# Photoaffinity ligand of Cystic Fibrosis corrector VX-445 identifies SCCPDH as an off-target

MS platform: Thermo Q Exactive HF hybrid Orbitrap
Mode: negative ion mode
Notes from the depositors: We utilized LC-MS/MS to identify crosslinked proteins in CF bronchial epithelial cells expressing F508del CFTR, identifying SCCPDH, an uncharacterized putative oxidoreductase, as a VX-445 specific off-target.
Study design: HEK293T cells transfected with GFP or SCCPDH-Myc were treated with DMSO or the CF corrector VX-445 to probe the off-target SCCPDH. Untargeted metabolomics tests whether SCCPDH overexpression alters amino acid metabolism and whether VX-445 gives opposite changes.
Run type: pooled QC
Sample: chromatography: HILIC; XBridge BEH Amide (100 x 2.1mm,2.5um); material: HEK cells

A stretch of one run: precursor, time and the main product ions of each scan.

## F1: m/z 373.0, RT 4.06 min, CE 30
++++, over 70%	229.0; 249.0; 373.0
+++, 30 to 70%	54.4; 104.4; 112.8; 120.3; 198.3; 255.5; 356.3

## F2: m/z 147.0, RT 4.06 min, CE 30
++++, over 70%	62.0
++, 10 to 30%	59.0; 69.0; 87.9; 89.0; 102.9; 123.9; 138.3; 147.0
+, up to 10%	57.9; 85.3; 86.4; 98.2; 99.8

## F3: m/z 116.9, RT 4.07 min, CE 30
++++, over 70%	116.9
++, 10 to 30%	99.9
+, up to 10%	50.0; 73.2; 77.8; 100.6; 117.0

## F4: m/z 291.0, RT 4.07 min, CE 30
++++, over 70%	187.0; 291.0
+++, 30 to 70%	167.0; 207.0; 210.2; 271.0
++, 10 to 30%	68.2; 73.6; 99.9; 210.2; 251.0

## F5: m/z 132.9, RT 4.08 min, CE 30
++++, over 70%	132.9
+, up to 10%	52.1; 54.8; 69.9; 73.2; 73.7

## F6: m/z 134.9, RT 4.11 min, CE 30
++++, over 70%	134.9
+, up to 10%	50.8; 50.9; 67.0; 92.6; 106.8; 115.0

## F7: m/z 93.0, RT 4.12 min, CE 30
++++, over 70%	93.0
++, 10 to 30%	65.0; 93.0
+, up to 10%	66.0

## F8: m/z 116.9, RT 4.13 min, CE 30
++++, over 70%	116.9
++, 10 to 30%	99.9
+, up to 10%	58.5; 77.5; 106.4; 108.3; 117.0

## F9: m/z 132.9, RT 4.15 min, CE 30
++++, over 70%	132.9
+, up to 10%	51.8; 70.6; 87.5; 89.1; 89.5; 117.0

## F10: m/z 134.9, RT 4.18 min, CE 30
++++, over 70%	134.9
+, up to 10%	53.2; 57.8; 63.4; 67.0; 82.5; 102.0; 129.6

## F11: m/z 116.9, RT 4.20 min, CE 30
++++, over 70%	116.9
++, 10 to 30%	99.9
+, up to 10%	52.6

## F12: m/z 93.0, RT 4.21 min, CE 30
++++, over 70%	93.0
++, 10 to 30%	54.0; 57.0; 62.1; 65.0; 66.3; 68.9; 93.0

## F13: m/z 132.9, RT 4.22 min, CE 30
++++, over 70%	132.9
+, up to 10%	50.9; 68.1; 128.0

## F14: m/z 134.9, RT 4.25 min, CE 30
++++, over 70%	134.9
+, up to 10%	119.0

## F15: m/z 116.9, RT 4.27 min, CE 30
++++, over 70%	116.9
++, 10 to 30%	99.9
+, up to 10%	54.4; 113.6; 117.0

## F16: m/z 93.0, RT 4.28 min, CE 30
++++, over 70%	93.0
+++, 30 to 70%	93.0
++, 10 to 30%	59.1; 62.4; 65.0; 88.6

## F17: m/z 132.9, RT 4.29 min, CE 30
++++, over 70%	132.9
+, up to 10%	54.0; 54.7; 55.1; 56.2; 58.6; 61.6; 61.9; 67.2; 75.1; 84.7; 89.7; 96.0; 100.2; 113.4; 117.8; 119.1; 120.9

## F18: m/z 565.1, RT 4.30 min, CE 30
++++, over 70%	271.1
+++, 30 to 70%	139.0; 565.1
+, up to 10%	433.1

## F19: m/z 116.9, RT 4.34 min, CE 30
++++, over 70%	116.9
++, 10 to 30%	99.9
+, up to 10%	70.8; 91.2; 93.1; 100.4; 102.6; 115.3

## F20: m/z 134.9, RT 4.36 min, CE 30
++++, over 70%	134.9
+, up to 10%	55.8; 67.0; 71.2; 131.1

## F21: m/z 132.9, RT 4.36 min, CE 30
++++, over 70%	132.9
+, up to 10%	78.0; 81.1; 90.3; 117.3; 132.8

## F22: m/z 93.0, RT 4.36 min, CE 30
++++, over 70%	93.0
++, 10 to 30%	51.7; 56.2; 61.1; 65.0; 76.1; 93.0

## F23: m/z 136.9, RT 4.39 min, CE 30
++++, over 70%	136.9
++, 10 to 30%	108.9
+, up to 10%	59.1; 70.2; 71.6; 76.6; 79.0; 82.8; 126.0; 136.9

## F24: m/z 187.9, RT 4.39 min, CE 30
++++, over 70%	141.9; 159.9
++, 10 to 30%	62.0; 99.9; 115.9; 187.9
+, up to 10%	57.1; 64.5; 96.7; 126.1; 168.7

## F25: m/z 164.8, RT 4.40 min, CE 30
++++, over 70%	164.8
+, up to 10%	85.0; 117.0; 118.0; 145.0

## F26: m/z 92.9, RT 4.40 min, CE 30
++++, over 70%	92.9
+++, 30 to 70%	93.0
++, 10 to 30%	93.0
+, up to 10%	61.0; 65.0; 79.6

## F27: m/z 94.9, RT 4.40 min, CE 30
++++, over 70%	94.9
+++, 30 to 70%	95.0
++, 10 to 30%	95.0
+, up to 10%	54.0; 74.9; 77.0

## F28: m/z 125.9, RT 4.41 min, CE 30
++++, over 70%	125.9
+++, 30 to 70%	125.9
++, 10 to 30%	52.5; 63.9; 86.4
+, up to 10%	64.4

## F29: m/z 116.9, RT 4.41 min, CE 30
++++, over 70%	116.9
++, 10 to 30%	99.9
+, up to 10%	64.8

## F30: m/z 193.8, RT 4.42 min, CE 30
++++, over 70%	158.8
+++, 30 to 70%	193.8

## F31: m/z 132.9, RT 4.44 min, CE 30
++++, over 70%	132.9
+, up to 10%	50.4; 60.3; 66.0; 67.2; 89.0; 90.3; 129.7; 132.9

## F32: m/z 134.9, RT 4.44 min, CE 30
++++, over 70%	134.9; 134.9
+, up to 10%	53.2; 72.7; 73.9; 74.3; 99.9; 108.2

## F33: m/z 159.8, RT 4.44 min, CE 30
++++, over 70%	159.8
+, up to 10%	52.8; 57.8; 70.8; 74.0; 103.8; 116.7; 123.2; 138.2; 139.8

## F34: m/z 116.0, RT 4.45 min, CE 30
++++, over 70%	89.0; 99.9; 116.0
+++, 30 to 70%	73.6; 78.0

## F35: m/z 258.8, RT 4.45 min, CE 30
++++, over 70%	222.8
+++, 30 to 70%	220.8
+, up to 10%	258.8

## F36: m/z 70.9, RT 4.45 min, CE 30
++++, over 70%	50.4; 58.4; 68.1

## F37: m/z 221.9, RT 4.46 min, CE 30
++++, over 70%	221.8
+, up to 10%	99.9; 100.9; 115.9; 116.9; 118.9; 134.9; 176.9; 177.9; 186.9; 202.9; 203.9; 204.9

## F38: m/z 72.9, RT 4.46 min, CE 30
++++, over 70%	64.3; 64.9

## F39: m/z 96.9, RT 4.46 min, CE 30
++++, over 70%	79.0
+, up to 10%	97.0

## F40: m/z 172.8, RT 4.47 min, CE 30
++++, over 70%	172.8
++, 10 to 30%	154.9; 172.8
+, up to 10%	91.7; 99.2; 128.9; 131.5; 133.0; 153.0

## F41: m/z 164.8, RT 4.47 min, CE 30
++++, over 70%	164.8

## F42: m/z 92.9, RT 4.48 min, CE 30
++++, over 70%	92.9
++, 10 to 30%	93.0
+, up to 10%	58.1; 63.1; 65.0; 70.9; 91.4; 93.0

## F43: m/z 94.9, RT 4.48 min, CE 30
++++, over 70%	94.9
+, up to 10%	67.2; 68.0; 86.2; 95.0

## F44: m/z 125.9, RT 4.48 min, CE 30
++++, over 70%	125.9
+++, 30 to 70%	125.9
++, 10 to 30%	50.2; 65.3; 85.6

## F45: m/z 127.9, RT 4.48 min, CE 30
++++, over 70%	127.9
++, 10 to 30%	54.1; 63.8; 85.7

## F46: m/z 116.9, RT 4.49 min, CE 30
++++, over 70%	116.9
++, 10 to 30%	99.9
+, up to 10%	54.6; 70.3; 111.7

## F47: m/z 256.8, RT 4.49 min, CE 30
++++, over 70%	220.8

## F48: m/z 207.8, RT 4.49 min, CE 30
++++, over 70%	127.9
+++, 30 to 70%	125.9; 159.9; 162.8; 163.8
++, 10 to 30%	157.9
+, up to 10%	166.1

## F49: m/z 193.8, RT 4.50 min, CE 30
++++, over 70%	158.8
+++, 30 to 70%	193.8

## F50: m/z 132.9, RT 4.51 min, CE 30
++++, over 70%	132.9
+, up to 10%	52.4; 53.5; 53.6; 56.0; 60.8; 70.1; 117.3; 132.9

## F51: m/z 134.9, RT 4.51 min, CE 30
++++, over 70%	134.9
+++, 30 to 70%	134.9
+, up to 10%	50.8; 99.9

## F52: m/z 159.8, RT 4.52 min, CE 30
++++, over 70%	159.8
+, up to 10%	129.8; 130.2

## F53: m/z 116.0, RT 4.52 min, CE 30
++++, over 70%	99.9
+++, 30 to 70%	89.0

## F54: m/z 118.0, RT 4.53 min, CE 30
++++, over 70%	117.9
++, 10 to 30%	62.7; 72.9; 76.0; 105.3

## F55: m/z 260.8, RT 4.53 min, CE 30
++++, over 70%	222.8
+++, 30 to 70%	224.8
+, up to 10%	65.2; 73.1; 73.2; 89.7; 96.8; 136.0; 204.0; 221.0; 236.7; 241.0

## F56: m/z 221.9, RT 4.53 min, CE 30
++++, over 70%	221.8
+, up to 10%	99.9; 115.9; 116.9; 118.9; 134.9; 176.9; 177.9; 186.9; 204.9; 212.3; 221.8

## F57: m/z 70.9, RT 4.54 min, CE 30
++++, over 70%	60.1; 62.0

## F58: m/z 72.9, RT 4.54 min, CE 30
++++, over 70%	73.0

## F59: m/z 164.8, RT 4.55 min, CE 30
++++, over 70%	164.8

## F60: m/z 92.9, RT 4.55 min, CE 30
++++, over 70%	92.9
++, 10 to 30%	93.0
+, up to 10%	60.0; 65.0; 71.0; 93.0
